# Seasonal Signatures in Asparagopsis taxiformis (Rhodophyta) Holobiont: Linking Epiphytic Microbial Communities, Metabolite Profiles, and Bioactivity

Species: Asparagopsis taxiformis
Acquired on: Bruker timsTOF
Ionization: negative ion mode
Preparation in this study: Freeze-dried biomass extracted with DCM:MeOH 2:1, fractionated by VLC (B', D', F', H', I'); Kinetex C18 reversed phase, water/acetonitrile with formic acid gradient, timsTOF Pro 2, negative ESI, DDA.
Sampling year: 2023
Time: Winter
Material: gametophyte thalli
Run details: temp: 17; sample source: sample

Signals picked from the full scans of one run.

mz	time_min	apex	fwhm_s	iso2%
1026.3945	10.79	2.2e3	22	-
198.8394	10.79	2.2e3	9	-
732.3297	10.79	2.2e3	15	-
1012.3791	10.79	2.1e3	17	-
718.6571	10.82	6.1e3	13	-
737.4698	10.82	5.9e3	40	36
525.3106	10.82	3.5e3	99	-
618.2819	10.82	3.4e3	19	-
669.6042	10.82	3.1e3	24	-
746.3455	10.82	2.7e3	22	-
704.8327	10.82	2.6e3	11	-
755.4250	10.82	2.6e3	35	-
720.7720	10.82	2.1e3	9	-
724.6461	10.82	2.0e3	9	-
801.5723	10.82	1.8e3	30	-
718.7230	10.85	7.3e3	13	-
719.7099	10.85	6.9e3	19	-
718.9034	10.85	6.9e3	15	-
719.0751	10.85	6.8e3	15	-
719.4852	10.85	6.5e3	13	-
1175.7745	10.85	6.4e3	15	38
738.2197	10.85	6.3e3	13	-
718.9636	10.85	6.2e3	17	-
743.4487	10.85	6.2e3	9	-
719.6518	10.85	6.1e3	13	-
718.7916	10.85	6.0e3	13	-
719.6427	10.85	6.0e3	15	-
719.1723	10.85	5.7e3	15	-
740.2180	10.85	5.7e3	13	-
719.8442	10.85	5.4e3	15	-
527.4475	10.85	5.3e3	22	-
172.9580	10.85	4.9e3	26	-
726.4063	10.85	4.7e3	7	-
719.4512	10.85	4.2e3	17	-
720.1908	10.85	4.0e3	15	-
704.5384	10.85	3.9e3	13	-
232.9250	10.85	3.8e3	13	-
707.4088	10.85	3.6e3	9	-
320.9985	10.85	3.5e3	11	-
839.5884	10.85	3.3e3	17	-
